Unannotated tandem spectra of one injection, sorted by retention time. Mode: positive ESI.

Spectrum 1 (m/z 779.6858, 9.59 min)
"779.678","100";"744.620","33";"59.062","7";"726.609","7";"221.049","5";"222.048","4";"492.336","4";"473.326","4";"743.450","3";"474.328","3";"762.640","3";"743.631","3";"577.508","3";"551.511","2";"523.379","2";"576.514","2";"777.114","2";"719.579","2";"762.620","1";"238.047","1";"462.281","1";"193.021","1";"761.644","1";"237.048","1";"239.056","1";"490.340","1";"209.012","1";"573.496","1"

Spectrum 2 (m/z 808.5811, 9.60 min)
"808.579","100";"577.520","29";"184.073","6";"749.518","6";"523.478","6";"625.506","5";"549.489","4";"551.491","4";"755.567","3";"521.451","2";"749.475","2";"791.619","2";"791.664","2";"605.556","2";"749.553","1";"780.552","1";"773.609","1";"239.234","1";"603.534","1";"535.443","1";"509.384","1";"757.576","1";"549.462","1";"185.072","1";"551.510","1";"549.517","1";"59.063","1"

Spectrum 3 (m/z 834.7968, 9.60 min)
"575.502","100";"603.532","83";"834.793","56";"547.468","31";"549.488","12";"817.694","7";"816.734","6";"521.456","6";"535.425","5";"573.481","4";"184.072","4";"577.506","3";"758.740","3";"577.532","3";"776.754","3";"59.062","3";"563.472","2";"195.036","2";"775.502","2"

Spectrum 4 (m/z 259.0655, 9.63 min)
"259.066","100";"158.013","20";"98.976","11";"217.022","5";"218.033","3";"176.025","3";"180.988","1";"59.063","1";"199.048","1";"156.962","1"

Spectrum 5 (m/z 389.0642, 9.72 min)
"195.036","100";"116.969","30";"371.055","17";"389.066","6";"134.979","4"

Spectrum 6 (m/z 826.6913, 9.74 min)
"826.683","100";"603.534","50";"527.410","20";"529.428","5";"525.395","4";"161.132","2";"577.513","2";"632.579","2";"809.640","1";"809.690","1";"265.253","1"

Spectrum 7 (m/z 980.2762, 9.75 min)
"980.282","100";"429.082","16";"355.067","11";"281.054","11";"503.112","7";"415.039","5";"369.124","4";"341.015","4";"207.034","4";"299.062","2";"977.112","2";"963.760","2";"474.997","2";"786.591","2";"944.801","1";"895.715","1";"786.620","1";"59.062","1";"267.001","1";"147.063","1";"221.088","1"

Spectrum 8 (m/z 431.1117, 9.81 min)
"237.082","100";"195.035","64";"116.968","17";"431.112","11";"166.094","3";"152.990","3";"134.986","2";"134.978","2"

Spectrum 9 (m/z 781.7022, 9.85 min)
"781.696","100";"722.482","11";"59.063","7";"495.444","7";"746.637","6";"598.503","6";"580.528","4";"746.614","4";"579.531","3";"508.438","3";"576.504","3";"549.495","2";"764.628","2";"522.450","2";"184.071","2";"521.453","2";"467.392","2";"598.475","2";"523.463","2";"146.981","1";"493.437","1";"577.524","1";"536.481","1";"549.472","1";"507.440","1";"494.413","1";"493.412","1";"743.460","1"

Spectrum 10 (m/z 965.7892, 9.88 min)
"965.785","100";"429.369","100";"445.369","21";"771.649","13";"948.750","5";"430.380","5";"503.422","5";"877.741","3";"599.506","3";"88.077","2";"217.016","2";"488.435","2"

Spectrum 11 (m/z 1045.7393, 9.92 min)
"1045.729","100";"195.035","92";"429.364","4";"116.969","4";"955.797","3";"851.677","2"

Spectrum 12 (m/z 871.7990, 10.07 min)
"854.726","100";"574.487","97";"600.503","77";"573.484","74";"598.489","73";"576.503","72";"575.500","53";"599.501","47";"597.485","43";"572.474","33";"571.471","19";"836.718","18";"602.520","16";"261.222","10";"868.958","8";"601.517","7";"263.237","6";"262.224","6";"337.274","5";"317.247","3";"338.277","3";"313.273","3";"264.239","3";"578.520","3";"853.720","2";"243.210","2";"245.226","2";"548.473","2"

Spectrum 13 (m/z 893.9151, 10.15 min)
"606.537","100";"605.538","90";"580.527","66";"578.519","66";"858.703","59";"579.526","55";"828.658","55";"577.504","54";"604.527","42";"876.759","39";"576.497","23";"576.397","23";"564.501","22";"604.557","21";"549.479","21";"575.499","20";"548.484","19";"594.506","18";"825.691","18";"576.528","16";"603.543","14";"618.497","13";"876.708","12";"620.529","11";"323.095","10";"825.657","9";"846.655","9";"846.675","9"

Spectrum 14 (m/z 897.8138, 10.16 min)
"600.505","100";"880.744","100";"602.521","72";"599.502","68";"598.491","65";"601.518","40";"597.487","38";"576.506","22";"862.735","14";"624.506","13";"575.503","12";"626.522","11";"574.490","7";"894.883","6";"261.222","6";"550.491","6";"604.536","6";"623.501","6";"625.519","5";"337.274","5";"339.290","4";"573.485","4";"263.238","4";"549.486","4";"603.533","3";"262.225","3";"338.278","3";"652.537","3"

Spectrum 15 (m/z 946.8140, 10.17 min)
"601.518","100";"647.502","31";"649.518","29";"929.758","29";"625.519","26";"599.502","15";"311.238","6";"339.291","5";"623.501","4";"673.516","4";"337.274","3";"293.227","3";"943.742","2";"911.743","2"

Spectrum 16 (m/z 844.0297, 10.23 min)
"547.469","100";"577.521","79";"578.521","50";"549.494","45";"599.495","42";"184.071","30";"573.503","30";"786.607","24";"544.529","21";"785.576","20";"523.465","18";"573.477","17";"826.670","14";"523.482","13";"827.705","12";"601.504","10";"576.512","10";"570.449","10";"826.724","8";"826.830","8";"601.527","7";"600.493","7";"575.528","7";"546.564","7";"544.438","7";"177.175","6";"285.241","5";"571.474","3"

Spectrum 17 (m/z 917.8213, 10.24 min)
"606.551","100";"604.537","79";"605.548","47";"603.532","35";"900.769","31";"602.522","15";"601.522","8";"59.063","6";"618.513","6";"856.748","4";"88.078","3";"617.518","3";"576.509","3";"616.499","2";"600.503","2"

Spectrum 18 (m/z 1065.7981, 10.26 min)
"237.083","100";"195.037","17";"184.072","16";"903.742","14";"1065.805","11";"877.724","9";"1047.933","6";"873.746","5";"781.649","5";"904.756","5";"872.742","5";"1048.695","4";"211.029","4";"116.969","3";"783.662","3";"879.744","3";"1006.693","3";"878.717","3"

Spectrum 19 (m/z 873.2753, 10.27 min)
"575.498","100";"599.499","87";"573.484","46";"576.503","44";"600.504","37";"601.515","34";"855.739","31";"856.741","29";"577.515","23";"574.489","20";"602.520","15";"578.520","10";"263.237","7";"837.727","4";"838.731","4";"313.273","3";"261.221","3";"337.272","3";"245.226","2";"239.237","2"

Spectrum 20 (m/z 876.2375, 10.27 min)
"577.508","100";"578.511","89";"576.502","74";"602.511","70";"601.507","64";"858.751","48";"575.495","41";"600.505","34";"603.517","21";"579.520","18";"574.487","14";"604.525","13";"599.499","11";"859.751","10";"580.528","10";"573.488","6";"840.740","6";"263.236","4";"264.242","3"

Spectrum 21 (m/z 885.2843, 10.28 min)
"885.285","100";"580.825","48";"563.499","41";"866.827","35";"581.831","28";"587.501","22";"612.885","20";"599.506","16";"867.730","16";"867.832","16";"564.509","15";"613.891","15";"585.480","13";"600.513","12";"868.743","12";"589.509","11";"588.508","10";"590.513","8";"611.504","8";"264.272","7";"586.583","7";"625.521","7";"287.235","6";"601.504","5";"564.490","5";"537.489","5";"576.499","5";"337.273","5"

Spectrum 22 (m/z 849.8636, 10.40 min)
"576.502","100";"550.487","84";"575.499","72";"549.484","67";"578.517","63";"552.503","54";"577.514","48";"604.535","42";"551.499","40";"603.532","20";"832.742","16";"847.044","6";"239.237","4";"313.274","3";"265.252","3";"263.237","3";"814.729","3";"237.221","2";"574.656","2";"548.472","2"

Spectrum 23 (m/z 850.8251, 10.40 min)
"577.507","100";"576.504","90";"551.493","79";"550.489","76";"579.522","53";"578.519","49";"552.504","41";"553.508","40";"575.502","35";"549.486","31";"605.539","23";"604.537","17";"833.746","10";"848.035","5";"603.533","5";"239.237","2";"265.252","2"

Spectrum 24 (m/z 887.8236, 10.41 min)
"590.520","100";"589.516","53";"588.504","52";"602.520","50";"600.504","50";"870.758","46";"587.499","29";"599.501","23";"601.515","23";"869.843","15";"592.533","13";"591.532","7";"614.521","7";"852.750","5";"576.506","4";"604.533","4";"564.505","3";"613.516","3";"616.532","3";"574.491","3";"628.533","3";"263.235","3";"563.498","2";"884.920","2";"575.502","2"

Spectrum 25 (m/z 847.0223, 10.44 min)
"549.488","100";"575.501","89";"573.487","89";"547.474","56";"601.521","38";"829.727","20";"577.519","7";"551.509","6";"844.013","4";"603.530","3";"337.267","2";"811.740","2";"239.239","2";"261.224","2";"245.221","2"

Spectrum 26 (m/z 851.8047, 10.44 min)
"577.507","100";"578.512","96";"552.499","60";"551.492","52";"576.504","51";"553.508","41";"579.523","32";"554.509","31";"550.487","30";"580.525","26";"575.503","8";"606.539","8";"605.539","8";"549.483","7";"834.750","6";"604.538","4"

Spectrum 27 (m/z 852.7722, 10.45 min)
"852.781","100";"578.511","24";"579.517","18";"577.508","15";"552.500","12";"553.503","10";"554.513","8";"551.493","6";"576.500","6";"580.528","6";"581.530","4";"555.515","3";"550.490","3";"606.550","2";"607.544","2";"605.535","2";"835.751","1";"850.045","1";"549.486","1";"604.558","1";"817.676","1"

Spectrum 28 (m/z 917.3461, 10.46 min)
"612.884","100";"917.342","87";"613.891","76";"611.879","16";"614.896","10"

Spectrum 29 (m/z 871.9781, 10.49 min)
"575.505","100";"599.500","68";"573.487","30";"601.524","26";"551.503","25";"574.476","23";"572.587","21";"600.599","21";"855.749","20";"552.500","17";"576.497","16";"854.708","13";"598.585","13";"854.739","11";"369.354","11";"574.500","11";"576.527","9";"550.493","9";"577.523","8";"813.694","7";"369.340","6";"600.501","6";"599.535","6";"598.495","6";"598.510","6";"577.495","6";"572.550","6";"854.817","4"

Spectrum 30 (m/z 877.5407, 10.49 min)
"578.516","100";"577.509","98";"603.523","90";"604.527","75";"579.523","75";"576.505","52";"580.527","52";"602.520","48";"860.764","23";"575.502","13";"601.517","11";"605.537","8";"606.542","6";"842.754","5";"859.763","3";"264.240","3";"265.250","2";"263.236","2"

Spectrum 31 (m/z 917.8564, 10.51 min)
"613.889","100";"612.883","45";"614.893","12";"59.063","4";"611.877","4"

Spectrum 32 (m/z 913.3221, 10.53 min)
"913.320","100";"609.867","32";"608.859","28";"610.872","27";"611.878","19";"612.883","10";"591.534","5";"894.862","5";"613.890","5";"895.867","3";"592.536","3";"607.854","3";"264.269","1";"613.520","1";"614.626","1";"625.517","1";"896.781","1";"614.522","1";"895.770","1";"626.524","1"

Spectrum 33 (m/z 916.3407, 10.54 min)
"916.336","100";"611.878","68";"612.885","62";"613.890","25";"610.871","7";"59.063","3";"614.895","3"

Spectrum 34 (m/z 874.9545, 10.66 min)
"601.517","100";"575.502","96";"577.517","80";"603.531","12";"857.758","12";"263.238","3"

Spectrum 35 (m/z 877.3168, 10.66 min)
"577.515","100";"603.531","81";"578.519","47";"604.536","39";"575.502","9";"579.531","7";"576.505","5";"580.534","4";"265.252","4";"860.774","4";"859.774","3"

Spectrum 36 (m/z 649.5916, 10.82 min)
"649.592","100";"369.349","22";"361.312","12";"373.314","9";"301.287","3";"287.272","2";"215.176","2";"147.114","2";"441.369","2";"387.334","2";"347.296","2";"177.169","2";"81.070","2";"243.217","2";"373.328","2";"359.291","2";"149.128","1";"333.301","1";"109.101","1";"95.084","1";"149.123","1";"293.250","1";"219.206","1"

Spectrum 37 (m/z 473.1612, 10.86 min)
"237.083","100";"195.036","67";"473.158","13";"116.969","12";"279.094","6";"134.979","4"

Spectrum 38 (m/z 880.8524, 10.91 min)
"607.558","100";"579.528","93";"606.554","74";"581.541","74";"578.522","70";"580.538","69";"605.549","22";"577.518","21";"551.503","13";"863.794","4";"877.990","2"

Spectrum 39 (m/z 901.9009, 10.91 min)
"602.522","100";"604.534","55";"601.522","51";"602.622","38";"603.531","36";"884.772","24";"578.521","15";"600.503","14";"580.533","11";"581.539","9";"884.885","9";"606.545","9";"628.534","7";"579.541","6";"607.551","6";"627.534","5";"605.559","5";"884.853","5";"252.267","5";"577.521","4";"599.497","4";"579.516","4";"576.520","3";"604.646","3";"866.754","3";"607.574","3";"551.505","2";"265.259","2"

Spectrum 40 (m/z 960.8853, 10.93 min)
"737.641","100";"943.810","49";"673.518","13";"645.528","11";"925.776","5";"415.354","5";"441.374","4";"100.114","4";"935.799","3";"175.075","2";"427.369","2";"660.601","2";"59.064","2";"578.539","2";"659.587","2"

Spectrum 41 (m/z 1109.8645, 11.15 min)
"1109.873","100";"195.036","60";"1092.026","3";"116.968","3";"1092.975","2";"429.383","2";"915.791","2";"1091.928","1"

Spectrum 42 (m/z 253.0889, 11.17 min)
"195.036","100";"116.968","64";"59.063","38";"253.089","13";"134.979","5";"152.988","3";"88.937","3";"114.952","2"

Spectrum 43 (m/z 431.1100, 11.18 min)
"237.083","100";"195.036","65";"116.968","14";"431.110","8";"134.978","3"

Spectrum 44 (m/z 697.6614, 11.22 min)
"697.657","100";"59.063","39";"398.384","26";"397.380","19";"582.539","7";"580.539","6";"582.563","4";"370.357","2";"559.421","2";"680.365","2";"329.242","1";"175.142","1";"679.664","1";"285.258","1";"244.212","1";"315.308","1"

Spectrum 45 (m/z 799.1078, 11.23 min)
"411.046","100";"217.018","56";"605.074","38";"799.107","17";"587.063","4";"393.038","3"

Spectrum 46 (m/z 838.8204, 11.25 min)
"565.551","100";"537.518","19";"821.792","12";"551.497","12";"579.534","9";"791.554","3";"773.538","3";"593.582","3";"761.502","2";"369.347","2"

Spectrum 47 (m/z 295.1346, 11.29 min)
"237.083","100";"195.036","99";"116.968","51";"134.979","6";"295.135","5";"152.987","3"

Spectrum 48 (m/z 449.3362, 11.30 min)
"59.062","100";"449.339","89";"195.037","21";"255.091","8";"196.036","6";"116.969","6";"255.000","5";"329.013","5";"254.088","4";"255.123","3";"239.002","3";"431.022","3";"391.052","3";"328.916","2"

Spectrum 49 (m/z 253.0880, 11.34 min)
"195.036","100";"116.968","69";"59.063","42";"253.089","11";"134.978","6";"152.989","2";"88.937","2"

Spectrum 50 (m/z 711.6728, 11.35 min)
"711.669","100";"59.063","56";"369.355","18";"693.658","3";"370.352","2";"694.413","2"

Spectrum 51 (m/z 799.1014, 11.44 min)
"411.046","100";"217.018","52";"605.077","30";"799.106","22";"587.064","5";"393.033","3"

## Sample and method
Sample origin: Homo sapiens
Method: positive mode QTOF
Clinical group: bipolar disorder (type I)
Material: fasted plasma
Data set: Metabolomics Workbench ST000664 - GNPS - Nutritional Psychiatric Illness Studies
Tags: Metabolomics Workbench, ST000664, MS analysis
